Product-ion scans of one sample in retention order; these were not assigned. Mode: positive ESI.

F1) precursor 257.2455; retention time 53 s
103.898 689
125.091 672
140.865 672
159.968 758
179.175 569
188.020 552
188.113 862
201.910 552
213.922 620
214.018 862
215.202 758
219.215 880
234.013 793
255.238 1000

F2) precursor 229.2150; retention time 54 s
109.107 436
139.111 376
143.118 456
163.932 376
171.064 653
174.970 366
185.987 426
186.952 406
197.117 436
209.193 564
211.168 426
211.212 525
214.044 356
229.214 1000

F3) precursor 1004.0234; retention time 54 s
135.049 213
208.065 193
364.220 169
378.863 140
607.202 130
618.979 179
720.984 145
728.684 208
778.494 232
828.341 184
855.930 135
943.993 1000
945.000 256
946.032 140

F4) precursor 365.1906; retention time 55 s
237.141 926
265.112 647
267.874 515
270.902 412
283.135 926
286.126 500
299.190 588
305.238 676
320.198 632
336.929 544
337.170 691
347.147 559
363.264 1000
365.189 412

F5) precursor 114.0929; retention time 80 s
114.090 1000

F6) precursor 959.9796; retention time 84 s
321.921 860
373.732 320
396.143 1000
433.226 520
543.536 840
650.685 640
681.798 600
721.396 680
780.300 440
785.685 640
787.650 160
861.219 580
940.976 720
949.071 540

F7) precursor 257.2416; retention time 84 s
157.116 579
167.140 544
177.164 702
181.150 561
183.099 579
187.172 667
195.909 597
197.022 632
200.764 228
219.211 1000
237.153 632
255.108 772
255.158 772

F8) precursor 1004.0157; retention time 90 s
227.090 426
473.804 416
549.874 346
588.892 287
701.015 366
775.210 277
810.883 426
815.701 544
881.978 386
896.781 297
939.677 287
943.991 1000
944.988 564
987.591 436

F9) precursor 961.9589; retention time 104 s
472.150 114
578.750 142
597.739 208
650.690 142
685.457 123
694.092 156
770.833 114
848.627 95
863.534 180
876.620 71
959.963 1000
961.972 161

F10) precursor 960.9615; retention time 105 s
504.811 1000
523.945 647
678.000 686
682.937 353
686.067 471
874.017 490
885.842 569
903.918 412
919.090 765
940.970 392
944.576 275
958.944 549

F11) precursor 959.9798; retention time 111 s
354.925 287
467.185 227
511.833 155
704.946 221
769.110 199
778.450 293
779.338 188
800.015 177
832.378 182
839.900 193
854.818 227
865.640 171
866.964 210
959.970 1000

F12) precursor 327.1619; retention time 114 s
172.117 330
175.929 300
231.139 330
265.132 420
265.268 440
265.774 630
281.129 290
283.889 340
285.271 790
285.284 450
285.291 1000
299.197 270
306.860 310
325.150 290

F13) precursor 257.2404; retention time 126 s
116.964 246
117.098 257
135.107 251
145.120 274
166.994 320
167.143 251
187.172 251
211.200 286
213.923 246
219.213 234
238.234 680
239.024 314
239.138 269
257.244 1000

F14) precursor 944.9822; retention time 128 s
469.214 736
490.709 811
514.232 434
610.768 755
707.660 717
745.913 547
798.356 1000
818.763 811
840.270 623
889.608 491
925.873 377
927.691 434
932.771 302
944.990 736

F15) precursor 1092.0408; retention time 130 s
170.048 355
171.062 1000
174.002 372
175.033 207
222.067 273
499.033 240
572.600 289
670.991 273
717.707 314
861.512 413
870.197 372
871.325 182
916.968 281
921.995 223

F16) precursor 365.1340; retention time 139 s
128.960 308
156.884 364
175.086 287
197.044 294
245.043 280
283.136 560
299.207 427
305.186 266
306.233 287
327.148 357
331.116 364
334.795 280
363.185 287
365.132 1000

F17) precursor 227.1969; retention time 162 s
115.080 387
121.101 484
135.109 376
171.927 140
191.180 398
193.158 194
202.986 140
207.987 538
209.189 1000
210.152 505
225.186 333

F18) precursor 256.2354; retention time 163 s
111.078 505
113.065 389
117.089 600
149.132 453
152.833 368
153.143 389
157.094 442
159.138 421
203.932 337
217.943 411
219.206 400
223.089 526
238.227 1000
239.233 400

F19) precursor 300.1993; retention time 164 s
94.902 354
123.118 424
193.136 404
200.761 172
216.123 424
239.233 283
241.068 344
250.151 444
257.250 828
258.242 404
281.246 242
282.904 505
298.254 313
300.198 1000

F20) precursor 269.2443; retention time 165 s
88.979 62
96.996 240
155.105 302
162.995 167
200.054 427
229.213 1000
230.205 552
233.107 406
235.214 365
251.134 354
267.158 354

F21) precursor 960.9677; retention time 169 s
292.014 954
331.117 636
413.267 727
491.830 1000
559.211 795
655.548 704
675.665 909
740.319 613
749.183 659
776.575 682
810.600 704
874.794 841
875.884 682
940.934 841

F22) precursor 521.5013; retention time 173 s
139.052 297
175.988 279
186.908 316
413.923 279
438.854 304
480.483 595
489.485 506
489.977 348
498.489 1000
498.984 342
503.096 323
507.497 481
507.987 380
509.001 285

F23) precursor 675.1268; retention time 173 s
85.987 41
208.970 353
221.184 336
272.004 320
369.033 1000
370.051 320
371.044 361
454.344 164
483.006 213
527.692 49
580.149 361
658.966 148
671.858 49

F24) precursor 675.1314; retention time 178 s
120.987 144
163.993 141
227.009 135
254.995 159
270.009 129
284.812 144
303.997 326
304.988 138
317.157 144
349.020 129
369.033 1000
371.028 185
372.041 256
540.039 188

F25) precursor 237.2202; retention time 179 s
121.044 698
127.035 1000
128.035 603
129.012 556
151.034 825
177.003 683
190.136 333
195.072 667
197.061 428
219.165 428

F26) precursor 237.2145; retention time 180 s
115.035 302
118.851 365
127.037 698
151.034 270
156.033 460
168.926 714
169.037 317
176.998 746
190.034 1000
196.132 460
219.949 476

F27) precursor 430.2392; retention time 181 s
115.044 479
117.038 585
159.071 426
208.950 362
216.124 542
216.825 160
231.115 415
310.921 245
348.015 53
371.024 160
378.266 287
388.100 330
430.242 1000

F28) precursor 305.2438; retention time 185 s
103.951 836
121.018 563
130.925 800
184.776 800
187.055 673
200.054 600
219.949 1000
232.069 691
238.081 655
239.085 709
265.015 964
266.079 836
289.090 618
296.305 746

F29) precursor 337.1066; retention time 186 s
149.067 444
198.932 500
204.077 456
243.174 611
247.238 367
250.157 633
255.757 233
258.905 333
261.216 355
313.214 389
315.165 467
335.193 355
335.222 389
337.105 1000

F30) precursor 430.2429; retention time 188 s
99.041 138
115.039 185
123.119 142
131.959 197
156.063 154
159.063 161
216.122 708
217.118 217
238.148 142
270.905 161
286.177 185
405.167 173
428.690 165
430.244 1000

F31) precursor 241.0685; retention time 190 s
96.090 371
147.859 440
154.045 293
159.066 474
163.112 302
181.044 1000
181.077 405
201.178 310
203.003 327
205.193 224
219.760 86
225.115 396
229.215 405

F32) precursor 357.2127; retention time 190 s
99.057 151
105.031 171
143.089 231
149.135 183
157.956 167
202.100 207
215.035 167
216.119 195
227.138 179
249.971 151
250.152 1000
291.177 243
301.909 187
357.214 853

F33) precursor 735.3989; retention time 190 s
166.159 296
177.894 343
277.003 333
290.873 315
294.964 306
315.886 324
329.099 380
432.875 389
452.217 380
578.870 324
609.268 407
639.075 269
685.181 407
735.406 1000

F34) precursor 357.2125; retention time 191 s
145.051 260
153.971 183
159.062 302
210.117 219
216.128 314
249.984 213
250.154 544
251.165 343
270.883 201
296.912 172
324.214 201
331.222 213
335.218 207
357.214 1000

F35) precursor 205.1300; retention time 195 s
79.969 81
108.851 72
144.998 132
162.011 96
162.069 72
164.092 61
164.197 61
165.042 101
178.118 273
181.954 81
187.102 85
199.064 94
202.077 83
205.130 1000

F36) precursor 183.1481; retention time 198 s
97.971 471
97.992 452
98.057 596
127.015 471
141.066 327
141.958 1000
143.998 365
155.991 558
156.137 404
157.139 346
161.965 452
163.120 461
181.163 452
183.151 529

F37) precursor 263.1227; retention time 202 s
102.979 472
137.072 55
175.070 527
181.109 527
205.136 1000
206.135 275
207.136 385
218.246 396
247.075 341
261.141 352

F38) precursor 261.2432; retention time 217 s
98.081 796
104.976 678
135.005 762
168.972 203
174.957 1000
195.133 559
221.016 813

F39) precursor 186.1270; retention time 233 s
95.034 340
99.059 474
118.047 464
123.118 330
127.095 680
129.087 392
143.997 763
145.107 814
161.968 454
163.112 1000
164.013 289
169.089 516
180.018 361
183.113 402

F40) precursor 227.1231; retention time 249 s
90.978 221
135.116 260
139.111 230
139.153 200
153.125 221
159.061 200
160.142 217
184.968 204
185.096 345
185.984 213
191.175 213
201.102 200
205.028 196
227.125 1000

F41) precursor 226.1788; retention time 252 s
97.992 826
101.948 130
115.022 1000
141.959 826
184.971 957
193.083 326
208.180 935
224.074 935

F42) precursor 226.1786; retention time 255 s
81.021 481
113.088 433
129.057 586
145.922 548
152.019 596
158.970 683
161.973 442
167.073 519
173.137 481
182.959 404
187.993 529
208.170 481
224.121 481
226.177 1000

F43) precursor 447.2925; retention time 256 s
135.049 677
172.075 1000
250.910 645
267.116 500
274.043 597
289.865 452
298.890 597
305.151 435
334.941 435
335.779 532
337.108 645
346.120 871
361.302 855
430.869 468

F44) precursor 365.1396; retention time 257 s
107.968 1000
217.861 698
226.952 547
235.132 642
248.124 604
256.135 547
274.082 812
285.171 679
296.130 812
309.152 528
322.228 509
344.198 868
350.220 717
363.211 1000

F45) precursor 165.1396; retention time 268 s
105.035 304
111.115 688
112.117 246
137.111 188
138.127 1000
163.087 283
163.107 167

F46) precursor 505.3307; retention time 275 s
164.958 174
169.014 117
274.930 126
279.163 93
416.075 81
455.528 78
503.327 147
505.334 1000

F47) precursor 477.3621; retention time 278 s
248.231 69
249.075 181
249.905 73
250.177 1000
251.178 168
337.927 142
401.199 220
408.845 164
425.913 134
431.832 108
475.371 164

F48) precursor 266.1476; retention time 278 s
121.935 145
160.825 873
171.087 1000
172.183 600
237.049 891
243.917 637
245.776 91
250.173 800
251.229 746

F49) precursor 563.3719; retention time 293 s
264.142 250
310.280 297
340.825 188
344.088 219
345.100 148
367.686 258
386.961 320
402.875 211
424.908 289
427.160 133
495.213 328
497.275 281
545.535 359
563.372 1000

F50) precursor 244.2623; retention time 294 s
135.063 117
136.943 94
161.983 123
176.958 67
219.094 106
220.830 15
228.021 106
244.264 1000

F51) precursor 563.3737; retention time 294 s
149.018 257
253.832 185
263.030 149
306.185 169
313.186 108
378.050 141
394.822 177
403.854 112
487.303 129
494.110 145
513.867 145
542.248 120
561.340 129
563.377 1000

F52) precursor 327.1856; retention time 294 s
110.998 286
135.055 1000
136.060 452
138.131 325
157.958 310
251.153 246
270.091 262
285.279 484
287.178 317
299.180 278
303.273 294
308.204 103
325.238 222
325.273 428

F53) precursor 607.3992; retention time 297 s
259.017 387
283.188 387
307.939 54
318.246 258
437.217 409
443.201 538
450.910 140
522.920 505
541.084 548
568.179 355
591.774 430
607.403 1000

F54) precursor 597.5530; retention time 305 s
209.941 435
220.939 543
310.270 1000
310.360 141
313.259 424
330.374 380
331.239 370
352.197 163
388.943 272
469.736 337
510.933 293
529.142 326
536.986 185
588.964 250

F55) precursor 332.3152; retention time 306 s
213.777 218
250.182 366
257.964 267
259.212 436
264.950 624
267.705 277
286.952 356
298.186 257
320.352 297
330.299 505
332.315 1000

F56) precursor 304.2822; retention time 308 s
118.086 82
134.998 86
140.065 106
156.944 76
190.920 78
220.067 92
252.767 76
256.262 98
259.959 82
263.924 82
280.349 129
285.279 74
299.255 82
304.283 1000

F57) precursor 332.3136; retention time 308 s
102.089 372
175.157 248
221.901 53
253.004 327
262.923 319
265.881 398
270.274 327
291.165 310
298.041 168
308.868 398
319.373 44
332.314 1000

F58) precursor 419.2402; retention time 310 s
293.165 188
361.177 203
416.327 147
419.242 1000

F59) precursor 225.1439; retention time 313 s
105.072 315
113.960 315
128.949 362
149.028 377
149.089 246
158.073 377
162.118 308
191.183 723
200.964 300
207.839 185
208.899 154
223.152 323
225.146 1000

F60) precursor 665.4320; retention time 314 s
219.082 1000
299.197 403
393.246 328
394.878 418
437.209 478
447.098 388
461.106 418
471.235 418
529.844 552
533.230 492
557.960 612
618.887 373
661.452 463
662.369 448

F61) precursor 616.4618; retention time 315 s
117.089 1000
216.216 813
234.181 712
262.175 729
332.839 593
344.915 695
381.164 831
438.175 831
482.836 525
482.867 780
502.846 831
547.232 542
550.795 593
599.449 610

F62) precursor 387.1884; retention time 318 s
86.944 365
147.117 383
190.921 299
277.215 336
278.220 439
284.087 365
286.010 47
322.164 327
331.130 1000
333.119 327
339.176 178
354.277 112
358.888 318

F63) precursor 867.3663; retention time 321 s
270.978 81
360.346 73
421.089 85
437.195 87
438.200 73
452.408 105
453.166 1000
454.082 103
454.172 493
455.070 110
455.168 274
732.947 87
788.456 112
802.738 81

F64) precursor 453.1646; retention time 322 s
138.914 32
223.006 41
245.726 56
287.107 34
332.897 47
336.915 52
338.876 50
360.085 45
381.914 33
384.255 62
439.325 35
444.669 57
451.202 57
453.168 1000

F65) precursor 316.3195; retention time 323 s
216.858 90
225.058 104
234.160 125
235.172 188
256.936 82
259.010 55
265.262 155
277.136 93
290.045 128
316.321 1000

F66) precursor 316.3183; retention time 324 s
149.055 108
162.158 64
180.218 60
232.915 82
242.926 66
306.222 92
316.320 1000

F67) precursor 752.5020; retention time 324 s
216.925 245
258.101 274
269.077 191
335.137 162
437.192 1000
437.254 206
438.198 343
453.161 191
482.792 177
496.927 167
564.314 177
624.995 191
686.431 304
691.745 284

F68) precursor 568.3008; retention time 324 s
139.851 198
298.034 261
311.170 280
350.895 242
362.930 255
373.009 204
404.966 178
408.189 217
430.844 210
437.196 1000
438.203 382
453.165 198
503.126 159
565.852 274

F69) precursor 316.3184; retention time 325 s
101.007 86
105.031 63
106.084 65
129.017 75
215.111 63
233.225 72
260.232 117
275.085 40
284.130 77
288.005 88
294.205 72
314.268 54
314.345 23
316.320 1000

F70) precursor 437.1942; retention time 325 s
98.922 71
143.058 47
206.034 49
265.959 41
270.339 55
283.899 54
301.207 51
344.164 59
366.072 7
373.863 33
414.097 37
420.667 28
437.193 1000

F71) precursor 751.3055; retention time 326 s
135.001 257
156.832 314
270.977 251
294.943 189
336.914 194
338.300 206
338.355 229
338.923 194
437.058 171
437.194 1000
438.196 434
498.841 183
615.765 171
659.129 206

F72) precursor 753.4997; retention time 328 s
120.078 408
190.004 359
216.925 398
273.190 369
338.308 495
388.249 573
422.879 311
437.055 427
437.195 893
437.263 369
438.187 1000
689.439 359
712.800 631
730.668 369

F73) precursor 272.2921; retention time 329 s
147.079 142
207.239 129
211.137 98
214.922 173
229.227 191
231.033 200
235.798 289
272.294 1000

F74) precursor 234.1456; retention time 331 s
142.391 136
148.980 1000
216.149 909

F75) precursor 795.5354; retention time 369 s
84.957 301
156.949 369
217.037 311
302.214 291
387.806 330
456.774 320
592.860 320
628.848 340
659.146 466
702.729 379
737.253 485
744.838 311
766.519 311
795.541 1000

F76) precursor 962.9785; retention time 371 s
226.952 149
273.181 197
288.912 240
632.968 159
830.802 183
835.478 183
858.741 159
864.729 236
900.082 212
917.662 159
959.784 159
959.968 1000
960.980 591
962.971 197

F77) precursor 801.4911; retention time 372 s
108.082 311
128.951 333
142.068 311
150.995 378
226.946 333
375.207 319
403.678 326
512.820 311
622.789 296
664.891 326
712.794 341
720.766 348
734.288 378
801.491 1000

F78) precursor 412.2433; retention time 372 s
289.276 75
299.161 225
368.208 243
371.143 214
398.254 150
410.300 231
412.246 1000

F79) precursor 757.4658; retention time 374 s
135.010 298
214.120 240
270.978 199
303.134 281
430.926 211
434.827 304
440.832 251
551.163 263
571.058 263
617.421 310
622.853 240
624.762 228
685.869 211
757.465 1000

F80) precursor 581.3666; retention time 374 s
199.093 97
232.087 84
255.155 77
287.154 86
331.174 80
347.162 113
398.766 89
420.117 69
469.244 82
510.205 91
537.147 71
575.112 73
579.588 82
581.368 1000

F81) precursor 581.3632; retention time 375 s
186.085 108
199.104 99
226.953 173
227.042 108
243.122 106
243.938 95
375.196 95
404.226 95
438.925 90
449.175 113
523.244 97
566.592 90
578.141 92
581.361 1000

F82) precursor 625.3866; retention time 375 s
161.953 181
170.084 146
226.889 140
226.952 108
262.936 98
413.741 127
452.243 105
484.114 108
489.036 121
491.938 146
540.881 124
569.338 127
585.161 108
625.391 1000

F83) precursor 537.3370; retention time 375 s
98.033 195
155.068 148
162.945 136
172.036 175
186.080 163
216.919 140
318.179 171
331.979 144
383.936 195
384.100 128
406.266 179
465.025 144
501.014 148
537.336 1000

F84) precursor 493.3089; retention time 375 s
177.159 122
259.103 44
288.918 129
304.317 70
322.904 107
359.134 133
381.201 192
430.109 151
490.392 144
493.312 1000

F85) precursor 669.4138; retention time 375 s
128.953 382
314.879 237
332.175 305
358.953 275
364.077 313
464.913 267
466.877 229
508.342 282
530.897 237
576.837 229
604.753 336
611.334 229
631.181 282
669.419 1000

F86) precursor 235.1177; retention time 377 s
104.903 1000
214.922 756
233.070 711

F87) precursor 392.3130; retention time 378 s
105.036 244
239.304 1000
244.937 733
311.178 933
313.214 711
324.892 889
337.891 956
349.179 711
357.736 556
365.015 556
368.870 111
382.020 422
389.285 889
390.289 800

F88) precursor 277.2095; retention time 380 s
220.936 927
231.048 1000

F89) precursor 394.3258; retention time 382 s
138.129 124
153.094 132
205.045 97
248.225 115
263.165 94
305.307 100
307.862 106
322.807 71
331.178 100
338.055 97
350.880 126
379.324 74
392.314 732
394.326 1000

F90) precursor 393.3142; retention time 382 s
120.996 325
149.023 293
200.226 366
285.175 276
329.186 333
351.149 244
351.193 447
371.193 309
377.389 268
385.884 293
391.178 390
391.247 268
391.314 268
393.320 1000

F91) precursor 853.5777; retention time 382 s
158.968 364
314.988 323
362.934 444
384.888 424
386.874 556
391.924 404
394.189 485
583.856 434
601.439 404
672.059 354
723.263 344
791.728 505
808.013 505
853.589 1000

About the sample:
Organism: Homo sapiens
Acquired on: maXis
Preparation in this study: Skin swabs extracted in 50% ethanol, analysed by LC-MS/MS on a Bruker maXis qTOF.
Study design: Skin swab samples were collected from 17 facial spots of one volunteer every day for 10 days to map the skin surface chemistry over time. Beauty products used by the subject were also analysed to relate skin molecules to product exposure.
Sample: time: day 2; material: facial skin swab
Project: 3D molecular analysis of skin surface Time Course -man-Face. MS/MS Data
